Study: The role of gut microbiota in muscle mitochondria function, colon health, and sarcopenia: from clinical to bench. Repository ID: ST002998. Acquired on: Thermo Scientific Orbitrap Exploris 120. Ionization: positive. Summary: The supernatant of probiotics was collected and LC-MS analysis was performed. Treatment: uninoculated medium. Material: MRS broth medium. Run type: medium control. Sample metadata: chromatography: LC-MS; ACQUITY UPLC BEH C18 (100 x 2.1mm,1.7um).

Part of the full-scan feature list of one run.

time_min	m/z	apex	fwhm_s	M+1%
0.46	974.7	6.5e6	5	-
0.46	908.6	6.0e6	3	-
0.46	975.2	5.7e6	5	-
0.46	895.6	5.5e6	3	-
0.46	995.7	5.0e6	3	-
0.46	665.8	4.8e6	5	-
0.46	570.4	4.7e6	3	-
0.46	803.9	4.6e6	6	-
0.46	909.2	4.6e6	8	-
0.46	783.2	4.5e6	6	-
0.46	192.2	4.5e6	4	-
0.46	951.7	4.4e6	3	-
0.46	864.6	3.9e6	7	-
0.46	525.4	2.9e6	3	-
0.46	861.6	2.9e6	6	-
0.46	789.2	2.8e6	7	-
0.46	811.6	2.1e6	5	-
0.47	1046.2	7.8e6	7	-
0.47	680.8	7.4e6	3	-
0.47	976.2	7.3e6	5	-
0.47	997.7	7.2e6	4	77
0.47	102.1	6.2e6	15	-
0.47	782.9	6.2e6	11	-
0.47	998.2	5.6e6	8	-
0.47	996.7	5.6e6	5	-
0.47	997.2	5.5e6	6	-
0.47	1019.2	5.1e6	12	-
0.47	865.0	5.0e6	7	-
0.47	1018.7	4.5e6	7	-
0.47	940.1	4.5e6	4	-
0.47	850.3	4.3e6	7	-
0.47	832.6	4.3e6	4	-
0.47	856.3	4.1e6	5	-
0.47	788.9	4.0e6	7	-
0.47	1017.7	3.7e6	5	-
0.47	841.3	3.7e6	6	-
0.47	817.3	2.8e6	5	-
0.47	793.9	2.4e6	8	-
0.47	1018.2	2.1e6	7	-
0.48	700.5	7.6e6	5	-
0.48	680.1	7.3e6	3	65
0.48	774.2	5.9e6	7	-
0.48	827.3	5.8e6	7	-
0.48	826.9	5.8e6	7	-
0.48	688.8	5.7e6	3	-
0.48	806.2	5.4e6	10	-
0.48	685.8	5.3e6	3	-
0.48	811.9	5.3e6	7	-
0.48	1019.7	5.2e6	10	-
0.48	686.1	5.2e6	3	-
0.48	714.5	5.2e6	5	-
0.48	701.2	4.8e6	3	-
0.48	820.6	4.8e6	7	-
0.48	855.9	4.7e6	6	-
0.48	817.9	4.5e6	8	-
0.48	629.4	3.5e6	7	-
0.48	569.4	3.5e6	4	-
0.48	862.3	2.4e6	5	-
0.48	862.0	2.3e6	7	-
0.48	1100.8	2.0e6	13	-
0.49	700.8	7.8e6	3	-
0.49	715.2	7.8e6	5	-
0.49	1055.2	7.8e6	9	77
0.49	729.5	7.2e6	3	-
0.49	753.2	6.4e6	5	-
0.49	841.9	6.0e6	5	-
0.49	401.3	5.9e6	13	-
0.49	1134.8	5.0e6	10	109
0.49	818.2	4.5e6	8	-
0.49	606.9	4.3e6	5	-
0.49	813.2	4.1e6	10	-
0.49	1056.7	4.1e6	3	-
0.49	842.3	3.4e6	10	-
0.49	728.5	3.3e6	3	-
0.49	591.4	3.1e6	3	-
0.49	833.0	2.7e6	8	-
0.49	714.2	2.5e6	4	-
0.49	571.4	2.0e6	3	-
0.51	730.2	7.9e6	5	-
0.51	628.9	7.3e6	5	-
0.51	798.2	6.0e6	6	-
0.51	836.9	5.9e6	7	-
0.51	1157.3	5.8e6	10	-
0.51	729.8	5.5e6	6	-
0.51	1041.2	4.3e6	11	-
0.51	1040.7	4.0e6	8	-
0.51	871.3	4.0e6	5	-
0.51	1178.8	3.9e6	5	76
0.51	851.9	3.7e6	9	-
0.51	835.3	3.7e6	6	-
0.51	866.3	3.2e6	10	-
0.51	1062.7	3.2e6	5	-
0.51	390.7	2.9e6	5	-
0.51	1078.8	2.4e6	5	-
0.52	1112.8	8.2e6	11	79
0.52	1135.3	5.9e6	13	49
0.52	83.1	4.9e6	3	-
0.52	1156.8	4.5e6	13	89
0.52	1179.3	4.4e6	8	-
0.52	89.1	4.0e6	3	-
0.52	872.0	2.9e6	5	-
0.52	444.3	2.7e6	7	-
0.53	865.6	7.5e6	11	-
0.53	423.3	4.8e6	10	-
0.53	743.5	3.0e6	7	-
0.53	716.2	2.1e6	4	-
0.53	910.3	1.8e6	7	-
0.54	762.2	8.2e6	5	-
0.54	865.3	6.3e6	9	-
0.54	880.6	5.6e6	13	-
0.54	125.1	5.5e6	3	-
0.54	776.9	5.1e6	11	-
0.54	730.5	4.8e6	8	-
0.54	744.8	4.7e6	6	-
0.54	744.2	3.9e6	7	-
0.54	261.1	3.9e6	5	-
0.54	749.5	3.9e6	5	-
0.54	637.4	3.5e6	7	-
0.54	615.4	2.4e6	3	-
0.54	784.5	2.1e6	5	-
0.54	401.8	2.0e6	8	-
0.54	637.9	2.0e6	5	-
0.54	772.9	1.9e6	5	-
0.55	108.0	8.1e6	3	-
0.55	768.2	7.9e6	5	-
0.55	776.5	6.6e6	5	-
0.55	768.9	6.6e6	7	-
0.55	866.0	6.3e6	13	-
0.55	744.5	5.2e6	6	-
0.55	824.5	5.2e6	5	-
0.55	880.3	4.7e6	11	-
0.55	745.2	4.0e6	6	-
0.55	743.8	3.7e6	7	-
0.55	895.3	3.2e6	13	-
0.55	868.5	2.7e6	8	57
0.55	773.2	2.6e6	7	-
0.55	636.9	2.5e6	7	-
0.55	509.8	2.4e6	9	-
0.55	857.3	2.3e6	5	-
0.55	74.7	2.0e6	3	-
0.55	1085.2	2.0e6	5	-
0.55	741.4	1.7e6	6	-
0.55	708.9	1.6e6	6	-
0.55	445.8	1.5e6	4	-
0.55	86.4	1.2e6	4	-
0.56	328.2	8.2e6	3	-
0.56	767.9	6.2e6	7	-
0.56	797.5	5.4e6	9	-
0.56	1003.2	5.3e6	2	-
0.56	895.0	5.1e6	9	-
0.56	636.4	3.3e6	5	-
0.56	659.9	3.0e6	5	-
0.56	783.9	2.7e6	11	-
0.56	86.1	2.4e6	4	-
0.56	623.4	2.1e6	4	-
0.56	730.9	1.8e6	5	-
0.56	842.9	1.4e6	3	-
0.57	659.4	5.5e6	5	41
0.57	384.2	4.8e6	6	-
0.57	367.2	4.7e6	4	-
0.57	671.4	4.7e6	9	-
0.57	658.9	3.7e6	3	-
0.57	155.1	2.8e6	3	-
0.58	349.2	5.9e6	4	-
0.58	465.8	4.9e6	11	-
0.58	759.2	4.4e6	7	-
0.58	793.2	3.9e6	8	-
0.58	169.1	2.5e6	5	-
0.58	688.5	2.3e6	3	-
0.58	631.9	2.1e6	3	-
0.58	456.3	2.0e6	3	-
0.59	783.2	7.4e6	6	-
0.59	682.0	7.0e6	5	-
0.59	681.0	6.8e6	3	-
0.59	79.6	6.4e6	4	-
0.59	411.2	6.3e6	3	-
0.59	658.4	5.9e6	5	-
0.59	667.4	5.5e6	4	-
0.59	140.1	4.4e6	3	-
0.59	758.8	4.4e6	6	-
0.59	182.1	3.7e6	3	-
0.59	667.9	3.6e6	4	-
0.59	881.0	3.2e6	3	-
0.59	774.2	3.2e6	3	-
0.59	745.5	2.3e6	6	-
0.59	645.9	2.2e6	3	-
0.59	787.9	2.1e6	4	-
0.59	764.9	1.8e6	3	-
0.60	82.1	7.0e6	4	-
0.60	416.3	6.4e6	5	-
0.60	774.5	5.7e6	5	-
0.60	84.5	5.6e6	7	-
0.60	393.2	5.5e6	4	-
0.60	732.5	4.7e6	5	-
0.60	631.4	4.5e6	5	-
0.60	752.5	4.2e6	7	-
0.60	753.0	4.0e6	3	-
0.60	1047.3	3.9e6	4	-
0.60	455.2	3.7e6	5	-
0.60	170.1	3.6e6	3	-
0.60	788.2	3.5e6	5	-
0.60	731.5	3.3e6	7	-
0.60	731.0	3.2e6	3	-
0.60	710.5	3.2e6	5	-
0.60	732.0	3.2e6	4	-
0.62	371.2	7.3e6	3	-
0.62	690.0	5.0e6	4	-
0.62	500.3	3.6e6	7	-
0.62	775.0	3.5e6	5	-
0.62	752.0	2.1e6	5	-
0.63	84.5	8.2e6	3	-
0.63	689.5	7.3e6	5	-
0.63	544.3	7.1e6	5	-
0.63	712.0	7.0e6	4	-
0.63	675.9	4.8e6	3	-
0.63	789.5	3.0e6	3	-
0.64	460.3	7.9e6	3	-
0.64	818.5	7.2e6	2	62
0.64	796.5	7.1e6	5	-
0.64	675.4	4.9e6	7	-
0.64	819.0	3.5e6	3	-
0.64	499.3	3.2e6	4	-
0.64	755.0	3.2e6	8	-
0.64	453.2	3.0e6	4	-
0.64	178.1	2.0e6	3	-
0.64	855.9	1.5e6	5	-
0.65	734.0	7.6e6	4	-
0.65	840.6	4.6e6	7	-
0.65	89.5	3.9e6	3	-
0.66	504.3	7.1e6	4	-
0.66	720.0	6.4e6	5	-
0.66	756.0	6.4e6	5	-
0.66	798.5	5.7e6	7	-
0.66	228.1	5.5e6	4	-
0.66	841.0	5.0e6	5	-
0.66	829.5	4.9e6	7	-
0.66	588.4	4.8e6	8	-
0.66	497.2	4.1e6	5	-
0.66	821.0	3.9e6	14	-
0.66	796.0	3.4e6	3	-
0.66	799.0	3.3e6	7	-
0.66	543.3	2.8e6	3	-
0.66	542.7	2.5e6	4	-
0.66	211.1	2.5e6	5	-
0.66	581.3	1.7e6	5	-
0.67	91.8	7.6e6	6	-
0.67	778.0	7.5e6	4	-
0.67	719.5	6.7e6	8	-
0.67	820.5	4.2e6	13	-
0.67	820.0	4.0e6	8	-
0.67	862.1	2.2e6	5	-
0.68	548.4	6.5e6	4	-
0.68	841.6	4.6e6	6	-
0.68	851.5	4.3e6	5	-
0.68	863.1	3.5e6	12	-
0.68	137.1	3.4e6	5	-
0.68	1157.3	1.8e6	8	-
0.69	778.5	4.8e6	5	-
0.69	541.3	4.7e6	5	51
0.69	862.6	3.4e6	13	-
0.70	764.0	8.0e6	5	-
0.70	94.3	7.4e6	7	-
0.70	572.4	6.9e6	5	-
0.70	632.4	6.0e6	5	33
0.70	742.0	4.0e6	7	-
0.70	843.0	3.6e6	11	-
0.70	94.4	2.8e6	8	-
0.70	852.0	2.6e6	4	-
0.70	625.3	2.5e6	5	-
0.72	854.6	7.0e6	3	65
0.72	855.1	6.9e6	3	-
0.72	877.6	6.1e6	3	-
0.72	96.7	5.6e6	11	-
0.72	800.5	4.0e6	6	-
0.72	576.4	3.9e6	4	-
0.72	864.1	3.7e6	9	-
0.72	807.5	3.0e6	3	-
0.72	669.3	2.8e6	5	-
0.72	261.1	2.8e6	5	-
0.72	727.5	1.8e6	6	-
0.72	282.1	1.6e6	3	-
0.73	857.0	8.3e6	5	-
0.73	763.5	6.6e6	4	-
0.73	899.1	6.4e6	3	38
0.73	585.3	6.2e6	3	-
0.73	748.4	5.1e6	2	27
0.73	676.4	5.0e6	5	50
0.73	899.6	4.5e6	4	-
0.73	863.6	4.1e6	10	-
0.73	251.1	3.9e6	8	-
0.73	72.2	3.6e6	5	-
0.73	921.6	3.0e6	3	-
0.73	577.0	2.0e6	5	-
0.73	886.1	1.7e6	3	-
0.74	786.0	4.2e6	11	-
0.74	778.0	3.7e6	3	-
0.74	96.9	2.4e6	9	-
0.74	678.4	1.8e6	6	-
0.74	1157.8	1.5e6	8	-
0.74	1092.2	1.4e6	11	-
0.75	242.1	6.8e6	7	-
0.75	577.7	3.7e6	11	-
0.75	807.5	3.5e6	3	-
0.75	886.6	2.3e6	3	-
0.75	578.1	2.3e6	12	-
0.76	225.1	2.5e6	9	-
0.76	347.2	2.1e6	7	-
0.77	346.7	5.2e6	6	-
0.77	355.7	3.5e6	5	-
0.78	629.3	5.2e6	7	-
0.78	587.4	4.7e6	8	-
0.78	77.0	4.2e6	5	-
0.78	600.4	4.2e6	6	-
0.78	591.4	1.1e6	4	-
0.79	822.0	8.3e6	7	-
0.79	850.6	8.1e6	5	-
0.79	843.5	7.7e6	13	-
0.79	657.4	7.6e6	7	-
0.79	800.0	7.2e6	8	-
0.79	636.4	7.2e6	7	-
0.79	166.1	6.5e6	4	-
0.79	792.0	5.7e6	5	-
0.79	99.2	5.4e6	6	-
0.79	777.5	5.2e6	7	-
0.79	808.0	4.3e6	7	-
0.79	885.1	4.2e6	7	-
0.79	713.3	4.2e6	3	56
0.79	864.6	4.1e6	12	-
0.79	792.5	3.8e6	8	-
0.79	303.1	3.4e6	4	-
0.79	285.1	2.0e6	5	-
0.79	699.4	1.5e6	5	-
0.79	1077.4	1.4e6	6	-
0.79	587.7	1.3e6	3	-
0.79	223.1	1.2e6	3	-
0.79	243.1	1.0e6	5	-
0.80	182.1	3.9e6	4	-
0.80	214.1	3.8e6	4	-
0.80	213.1	3.1e6	4	-
0.80	252.1	3.0e6	3	-
0.80	197.1	2.7e6	5	-
0.80	254.1	1.6e6	3	-
0.80	1114.3	1.2e6	6	-
0.80	217.1	1.2e6	5	-
0.81	229.1	5.5e6	3	-
0.81	907.1	3.0e6	9	-
0.81	935.6	1.7e6	5	-
0.81	577.4	1.7e6	6	-
0.83	680.4	7.8e6	6	-
0.83	764.5	7.4e6	5	40
0.83	866.0	6.4e6	3	-
0.83	901.1	4.8e6	5	-
0.83	906.6	4.2e6	7	79
0.83	673.3	4.1e6	7	-
0.83	844.5	4.0e6	7	-
0.83	885.6	3.9e6	9	-
0.83	929.1	3.8e6	4	-
0.83	884.6	3.7e6	11	-
0.83	757.4	3.4e6	5	-
0.83	101.6	3.1e6	12	-
0.83	592.1	3.0e6	7	-
0.83	592.7	2.8e6	15	-
0.83	72.6	2.5e6	6	-
0.84	369.2	8.0e6	9	-
0.84	902.1	7.9e6	13	-
0.84	913.6	7.0e6	13	-
0.84	914.1	6.9e6	10	-
0.84	844.0	6.5e6	7	-
0.84	880.6	5.8e6	9	-
0.84	865.6	5.4e6	12	35
0.84	631.8	5.0e6	9	-
0.84	836.5	4.0e6	5	-
0.84	99.2	4.0e6	7	-
0.84	144.1	3.7e6	28	-
0.84	162.1	3.6e6	15	-
0.84	851.5	3.3e6	6	-
0.84	928.6	3.3e6	5	87
0.84	81.9	3.2e6	7	-
0.84	113.1	1.5e6	3	-
0.84	104.1	1.4e6	5	-
0.84	108.1	7.6e5	7	-
0.85	301.1	4.4e6	4	-
0.85	615.1	4.1e6	9	-
0.85	568.4	1.1e6	7	-
0.86	724.5	3.5e6	13	42
0.86	140.1	2.7e6	7	-
0.86	763.5	2.5e6	8	-
0.86	583.1	2.3e6	9	-
0.86	908.1	2.3e6	14	-
0.86	583.4	1.6e6	11	-
0.86	951.1	1.5e6	9	-
0.87	577.0	1.2e6	6	-
0.87	625.7	1.2e6	10	-
0.87	297.1	1.1e6	4	-
0.88	260.1	1.7e6	7	-
0.88	295.1	1.3e6	4	-
0.89	77.4	5.0e6	8	-
0.89	349.2	4.7e6	5	-
0.89	226.1	4.3e6	5	-
0.89	607.4	4.0e6	13	-
